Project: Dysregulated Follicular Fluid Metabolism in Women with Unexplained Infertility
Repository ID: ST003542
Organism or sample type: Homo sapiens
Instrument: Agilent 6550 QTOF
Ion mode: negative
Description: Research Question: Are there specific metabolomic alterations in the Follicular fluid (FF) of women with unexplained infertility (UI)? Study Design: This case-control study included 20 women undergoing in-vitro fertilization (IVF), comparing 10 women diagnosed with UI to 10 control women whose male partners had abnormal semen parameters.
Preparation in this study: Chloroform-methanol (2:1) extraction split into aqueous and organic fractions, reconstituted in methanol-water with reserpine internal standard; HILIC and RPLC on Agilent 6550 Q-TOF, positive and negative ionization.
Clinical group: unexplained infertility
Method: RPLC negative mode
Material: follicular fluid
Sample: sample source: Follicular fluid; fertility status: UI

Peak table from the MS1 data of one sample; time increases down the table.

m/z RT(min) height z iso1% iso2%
184.8770 6.87 9.1e2 - - -
225.8424 6.87 6.1e2 - - -
206.9858 6.87 5.0e2 - - -
377.0813 6.87 4.4e2 - - -
464.2935 6.91 2.4e3 - - -
185.8707 6.91 2.1e3 - - -
481.1694 6.91 2.1e3 - - -
187.8686 6.91 1.6e3 - - -
354.9843 6.91 1.5e3 - - -
168.8332 6.91 1.4e3 - - -
220.9816 6.91 1.2e3 - - -
219.8390 6.91 1.2e3 - - -
282.9767 6.91 9.6e2 - - -
141.8672 6.91 9.1e2 - - -
571.0133 6.91 7.7e2 - - -
414.2025 6.91 7.6e2 - - -
159.8435 6.91 7.0e2 - - -
583.0093 6.91 7.0e2 - - -
176.9250 6.91 6.4e2 - - -
165.8360 6.91 6.3e2 - - -
162.0175 6.91 6.2e2 - - -
168.9855 6.91 4.9e2 - - -
194.0806 6.91 4.2e2 - - -
511.2835 6.92 2.2e3 1 32 -
304.9827 6.92 1.6e3 - - -
490.9911 6.92 1.6e3 - - -
219.8434 6.92 1.4e3 - - -
376.9904 6.92 1.3e3 - - -
458.9921 6.92 1.2e3 - - -
228.8633 6.92 1.1e3 - - -
508.9963 6.92 1.1e3 - - -
252.9884 6.92 8.9e2 - - -
203.7963 6.92 8.8e2 - - -
571.0004 6.92 8.2e2 - - -
190.8894 6.92 8.1e2 - - -
179.8393 6.92 7.5e2 - - -
258.9974 6.92 7.0e2 - - -
177.8396 6.92 6.7e2 - - -
186.9913 6.92 5.9e2 - - -
131.8881 6.92 5.5e2 - - -
180.9873 6.96 1.6e3 - - -
348.9862 6.96 1.4e3 - - -
426.9959 6.96 1.3e3 - - -
448.9910 6.96 1.3e3 - - -
318.9806 6.96 1.2e3 - - -
328.9856 6.96 1.2e3 - - -
374.2403 6.96 1.1e3 - - -
713.4677 6.96 9.9e2 - - -
248.9894 6.96 9.7e2 - - -
192.8893 6.96 9.6e2 - - -
308.9914 6.96 8.9e2 - - -
226.8656 6.96 8.2e2 - - -
250.9958 6.96 7.5e2 - - -
208.9837 6.96 7.2e2 - - -
223.1660 6.96 6.2e2 - - -
491.1646 6.96 4.7e2 - - -
627.0203 6.96 4.4e2 - - -
221.8454 7.01 2.0e3 - - -
434.9885 7.01 1.4e3 - - -
286.9904 7.01 1.0e3 - - -
230.9799 7.01 1.0e3 - - -
296.9880 7.01 9.2e2 - - -
182.9856 7.01 8.3e2 - - -
194.8932 7.01 7.8e2 - - -
178.8809 7.01 7.5e2 - - -
166.9915 7.01 6.7e2 - - -
198.9924 7.01 5.8e2 - - -
383.1873 7.01 5.2e2 - - -
202.9233 7.01 5.1e2 - - -
163.8371 7.03 1.8e3 - - -
223.8409 7.03 1.3e3 - - -
476.2301 7.03 1.3e3 1 37 -
268.9849 7.03 1.2e3 - - -
196.8043 7.03 1.1e3 - - -
214.9905 7.03 9.8e2 - - -
202.9922 7.03 8.9e2 - - -
241.1789 7.03 7.4e2 - - -
439.1725 7.03 7.0e2 - - -
210.9962 7.03 5.8e2 - - -
152.9933 7.03 4.7e2 - - -
311.2161 7.07 2.4e3 - - -
267.1933 7.07 1.6e3 - - -
316.9824 7.07 1.6e3 - - -
497.2600 7.07 1.4e3 - - -
254.9810 7.07 1.4e3 - - -
490.9847 7.07 1.4e3 - - -
334.9850 7.07 1.2e3 - - -
156.9196 7.07 1.1e3 - - -
192.9868 7.07 1.1e3 - - -
552.9938 7.07 9.3e2 - - -
468.2826 7.07 9.3e2 - - -
449.3176 7.07 7.4e2 - - -
482.1671 7.07 7.2e2 - - -
238.9898 7.07 7.0e2 - - -
207.8335 7.07 6.9e2 - - -
115.9193 7.07 5.3e2 - - -
340.9846 7.11 1.5e3 - - -
462.9962 7.11 1.1e3 - - -
302.9818 7.11 1.1e3 - - -
567.0079 7.11 9.9e2 - - -
